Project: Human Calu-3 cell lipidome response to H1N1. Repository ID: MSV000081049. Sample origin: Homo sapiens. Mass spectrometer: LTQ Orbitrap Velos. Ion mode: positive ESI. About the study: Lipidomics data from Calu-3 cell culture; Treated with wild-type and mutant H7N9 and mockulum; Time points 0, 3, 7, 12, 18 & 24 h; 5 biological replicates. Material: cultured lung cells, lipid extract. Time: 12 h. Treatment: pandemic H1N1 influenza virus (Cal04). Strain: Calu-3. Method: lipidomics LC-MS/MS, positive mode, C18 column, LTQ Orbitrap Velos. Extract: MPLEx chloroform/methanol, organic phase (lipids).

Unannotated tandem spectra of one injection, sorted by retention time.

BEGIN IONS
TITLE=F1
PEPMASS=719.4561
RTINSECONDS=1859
184.0194 6
191.1703 3
192.1169 2
533.4621 3
534.3892 2
590.3344 2
645.4354 5
646.3875 22
700.8782 2
702.4185 100
END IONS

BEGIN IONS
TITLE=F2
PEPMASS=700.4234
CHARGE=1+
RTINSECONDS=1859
95.0846 3
99.9311 2
104.1066 5
117.0681 2
133.0822 4
141.1246 4
170.1148 8
184.0704 19
191.1399 8
192.1439 4
201.1778 2
219.1705 6
221.0833 3
264.0917 28
337.2707 3
440.6634 2
482.2547 41
483.2606 6
700.4221 100
END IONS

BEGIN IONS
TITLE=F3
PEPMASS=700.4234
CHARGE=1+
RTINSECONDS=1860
191.0171 36
264.0210 10
295.8270 6
325.3139 14
410.0800 31
466.2672 8
482.2932 58
508.3721 11
532.2327 50
568.1993 6
580.3620 12
586.5578 7
587.7230 13
588.4296 31
615.2252 18
641.4890 7
643.7195 34
644.5466 100
658.3400 7
677.8628 9
682.6654 16
683.3835 6
END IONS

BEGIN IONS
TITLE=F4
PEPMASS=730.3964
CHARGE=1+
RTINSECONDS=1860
109.0995 3
135.0786 10
149.0937 6
151.0734 13
163.1464 4
165.0882 4
177.1248 21
179.1409 4
184.0706 100
185.1496 4
189.1254 4
191.1402 67
205.1193 42
207.1349 33
339.2841 13
367.3163 3
383.2381 2
496.2756 7
524.2676 7
540.2607 3
687.2693 3
730.4025 6
END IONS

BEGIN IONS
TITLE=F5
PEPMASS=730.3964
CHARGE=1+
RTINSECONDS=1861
184.0599 17
367.4291 9
496.3271 53
508.3967 8
510.3919 14
511.4281 25
524.3791 28
540.2490 18
562.3431 8
609.5687 17
622.7048 9
645.3711 18
656.3007 13
670.0065 13
670.6466 29
671.4540 10
674.4351 100
688.5828 10
702.5084 61
711.7065 11
712.4567 12
713.6958 11
END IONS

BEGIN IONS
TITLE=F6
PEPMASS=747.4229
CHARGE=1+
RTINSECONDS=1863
184.0202 100
185.0488 8
364.4047 5
542.2889 3
563.7605 18
571.1294 3
607.6841 5
628.4452 3
646.5707 4
649.5779 6
663.0881 8
687.2959 5
689.6259 5
692.5044 7
703.4958 4
704.2460 6
713.4509 6
718.0874 4
729.7972 9
730.6454 16
731.3582 7
732.0280 5
END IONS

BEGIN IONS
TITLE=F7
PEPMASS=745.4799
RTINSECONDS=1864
184.0903 85
191.0662 39
410.2024 12
466.2999 4
504.4528 5
532.4760 6
554.3988 28
555.2571 100
587.5874 5
588.3870 13
603.7108 11
604.5677 17
644.3508 75
647.5605 12
648.4692 7
660.1886 6
686.0540 8
700.4818 91
709.3654 8
727.2177 22
728.6382 18
736.0750 5
END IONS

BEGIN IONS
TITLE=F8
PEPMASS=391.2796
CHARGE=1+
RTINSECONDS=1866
71.0791 6
148.9579 76
166.9945 19
261.0156 23
279.1190 100
373.2518 11
374.1272 4
END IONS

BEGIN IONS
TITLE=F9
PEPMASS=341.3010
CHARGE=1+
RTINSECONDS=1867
95.0844 16
97.1000 7
103.0741 3
109.0998 11
111.1154 4
117.0895 1
121.0995 1
123.1152 6
125.0944 1
125.1307 1
135.1149 1
137.1306 3
151.1459 1
165.1613 1
173.1512 1
187.1665 1
201.1821 1
215.1974 1
249.2541 1
267.2645 3
285.2750 13
341.3004 100
END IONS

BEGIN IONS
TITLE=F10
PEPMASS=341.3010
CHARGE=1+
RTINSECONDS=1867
81.0757 10
83.0939 7
95.0738 16
97.0935 16
109.0577 18
111.0997 11
123.0772 14
125.0728 5
137.0685 13
139.1519 2
151.1216 5
153.1324 3
165.2108 5
179.1525 4
193.1587 3
249.2506 14
265.2465 2
267.2632 52
285.2686 100
323.3279 5
341.2991 100
END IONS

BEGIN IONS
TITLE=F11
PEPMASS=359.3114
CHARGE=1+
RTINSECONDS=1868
91.0532 3
95.0850 3
227.9220 16
229.9203 27
237.9162 4
239.9157 9
267.9644 8
268.2970 2
269.9622 16
278.8102 11
288.8056 4
318.8519 100
319.8553 4
328.8474 21
329.8532 2
END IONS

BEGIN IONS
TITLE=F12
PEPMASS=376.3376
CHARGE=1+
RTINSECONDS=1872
185.8306 5
209.2026 9
227.2126 5
238.1533 5
244.1349 15
249.1686 3
280.0202 3
288.0506 15
291.0948 21
302.1838 7
311.0971 12
316.0966 16
320.1368 9
330.2874 8
331.2119 5
332.0665 8
334.2900 8
341.3716 9
347.2594 11
358.3174 44
359.3105 100
359.9558 7
END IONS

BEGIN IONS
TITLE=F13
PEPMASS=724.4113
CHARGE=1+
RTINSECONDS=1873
191.1404 6
192.1437 3
213.1220 44
214.1254 22
215.1284 2
532.2710 38
533.2738 96
534.2763 32
724.4116 100
END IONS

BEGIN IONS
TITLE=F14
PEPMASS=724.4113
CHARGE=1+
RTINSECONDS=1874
213.1048 2
532.3397 44
533.2980 100
534.2984 31
END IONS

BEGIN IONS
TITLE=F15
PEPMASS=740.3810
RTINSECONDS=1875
399.3460 4
522.4672 2
548.2317 22
549.3093 44
550.2499 31
550.9454 2
665.6300 5
681.4613 12
683.4225 3
694.3849 2
695.6121 3
696.4238 6
697.3917 6
703.5682 2
721.6864 3
722.4786 4
723.4329 3
730.6548 2
740.3711 100
END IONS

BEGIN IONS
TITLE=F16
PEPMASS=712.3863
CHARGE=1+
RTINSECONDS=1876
191.2039 7
267.2842 7
296.2822 8
327.2401 7
382.2641 7
425.7021 7
508.4116 9
517.3733 12
522.2352 19
526.0066 8
572.2424 15
582.6235 11
600.3231 16
627.4546 12
653.5685 18
656.3844 52
676.6193 12
684.5347 100
685.5262 8
693.4103 13
694.5947 11
702.8950 11
END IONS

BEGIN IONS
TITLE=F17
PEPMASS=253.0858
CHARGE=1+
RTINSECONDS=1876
95.0846 7
98.9830 5
108.9250 71
109.0993 12
116.9664 59
123.1151 11
126.9356 12
132.9612 23
135.1152 4
149.1299 4
150.9535 16
168.9816 100
192.9997 13
195.0331 51
196.1671 7
207.2078 5
210.8973 4
211.0265 9
217.1562 4
229.9203 50
235.2008 6
239.9149 17
END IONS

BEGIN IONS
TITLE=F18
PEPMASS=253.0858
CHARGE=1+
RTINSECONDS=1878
123.0309 2
135.0316 3
137.0110 4
147.1468 3
151.1067 6
155.1500 3
159.1845 4
168.9727 13
171.1477 3
175.0562 19
177.0036 7
179.1769 5
193.0135 24
195.0199 100
199.1109 3
207.1784 8
210.2110 3
210.9455 89
217.1225 16
225.1958 6
235.1011 70
235.9149 8
END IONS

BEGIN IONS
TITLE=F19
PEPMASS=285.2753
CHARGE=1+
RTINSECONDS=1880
89.1049 25
116.9947 54
121.1630 20
125.1128 43
145.0390 41
149.1111 21
153.0601 25
159.1355 40
163.1683 25
173.0463 38
177.2298 19
187.1266 69
191.2419 23
195.1292 23
201.1912 77
209.1850 36
215.1768 40
229.1101 100
243.1293 49
257.1506 19
265.2233 21
267.2630 19
END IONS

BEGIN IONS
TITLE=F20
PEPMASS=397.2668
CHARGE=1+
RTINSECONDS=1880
94.8787 4
95.0845 5
97.1005 8
97.9100 5
98.9838 7
109.0995 11
111.1152 7
123.1152 8
125.0938 7
132.9629 5
137.1062 5
171.0983 7
200.1644 5
205.0494 4
227.1273 6
323.2213 100
330.0239 5
341.2320 58
END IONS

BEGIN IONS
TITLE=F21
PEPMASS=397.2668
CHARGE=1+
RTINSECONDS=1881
137.0457 6
177.0725 5
209.1834 5
224.9271 5
227.1496 6
243.0900 5
267.2349 10
271.2074 15
285.0070 8
291.2810 6
309.0946 6
320.9215 11
323.1538 100
325.4009 5
337.2169 21
338.2529 5
339.1630 6
341.2535 10
351.3528 12
369.4225 6
379.2700 76
380.2283 14
END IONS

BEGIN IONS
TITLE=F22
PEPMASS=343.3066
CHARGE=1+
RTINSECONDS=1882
83.1005 6
95.1096 20
98.1065 7
99.1133 6
110.1182 11
112.0379 4
123.1269 10
124.0985 5
137.1238 12
139.1122 4
243.1816 8
251.2966 10
255.1296 4
268.3093 16
269.2518 30
283.2181 6
285.3012 8
286.3325 23
287.2752 70
288.1496 7
325.2305 17
343.3051 100
END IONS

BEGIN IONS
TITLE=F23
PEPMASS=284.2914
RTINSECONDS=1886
121.0952 31
134.0691 21
149.0050 36
152.9165 13
160.0280 12
178.0770 17
182.9870 16
183.9619 24
199.0153 28
201.1695 49
208.1109 11
210.2593 44
213.9654 17
221.1773 26
224.0915 15
225.1694 25
227.1951 23
239.2178 38
257.2577 17
266.1785 100
267.1932 78
276.0647 18
END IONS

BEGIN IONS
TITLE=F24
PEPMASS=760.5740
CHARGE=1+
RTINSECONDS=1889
183.9964 100
184.8718 3
281.0507 2
283.0627 2
299.2570 10
485.4171 12
496.4296 3
503.1429 3
505.1689 4
547.3156 4
575.5758 16
606.6928 2
619.5435 2
640.4731 2
675.3877 3
701.7424 2
704.4543 3
742.2427 4
743.4436 25
END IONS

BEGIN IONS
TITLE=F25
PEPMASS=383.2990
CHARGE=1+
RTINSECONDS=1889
109.0994 1
146.8277 1
147.1779 1
155.8168 1
163.1508 1
241.1523 1
247.8636 1
297.8146 1
306.2314 1
327.0690 1
365.3175 1
383.2957 100
END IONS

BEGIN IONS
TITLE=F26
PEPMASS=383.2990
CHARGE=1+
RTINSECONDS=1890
183.1282 9
207.1385 5
251.0694 5
252.1093 5
253.1000 5
259.2385 4
265.1493 16
267.2246 8
268.1529 6
295.2306 8
301.2108 9
306.1280 5
309.3374 7
315.1707 5
323.2132 63
324.2237 23
325.1863 8
327.1727 7
341.1974 6
365.3138 100
366.2905 15
375.0780 6
END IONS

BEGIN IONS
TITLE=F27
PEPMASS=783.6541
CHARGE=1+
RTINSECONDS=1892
183.9820 4
392.4247 3
551.5199 3
578.7399 6
587.1428 3
591.6298 3
598.5363 3
600.5577 25
685.6671 12
701.8735 3
720.7806 3
722.6760 4
723.4768 11
724.5460 100
725.6809 6
739.7863 5
747.4062 4
751.5950 2
752.7588 5
757.0890 4
765.5778 12
766.5334 5
END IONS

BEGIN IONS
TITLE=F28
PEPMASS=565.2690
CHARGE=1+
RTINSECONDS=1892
195.0336 3
207.9724 7
208.9806 8
222.9731 3
223.9748 12
224.9756 100
249.9899 5
250.9908 50
253.0061 2
266.9854 4
269.0016 11
277.9846 3
278.9850 19
280.0004 11
281.0012 81
298.0112 8
299.0117 64
487.2028 8
488.2201 2
489.2176 28
491.2325 45
END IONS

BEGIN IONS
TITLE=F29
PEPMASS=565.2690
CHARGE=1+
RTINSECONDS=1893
281.1081 10
299.0564 8
371.0631 26
424.3262 11
489.4842 4
490.3819 5
491.2587 100
492.1924 7
505.4758 3
507.3885 3
529.5815 2
546.3730 7
547.3082 63
548.4072 19
END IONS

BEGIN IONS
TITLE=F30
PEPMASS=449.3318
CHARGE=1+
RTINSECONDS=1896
109.0938 6
239.2283 9
243.0001 8
269.2618 7
281.0315 6
282.3154 6
284.9027 17
307.3663 7
329.3355 7
351.0860 8
369.2867 6
377.3159 10
389.2374 33
391.1863 8
393.2403 12
405.1257 13
406.2400 8
407.3818 14
414.2990 9
417.0895 13
431.3945 100
432.2341 29
END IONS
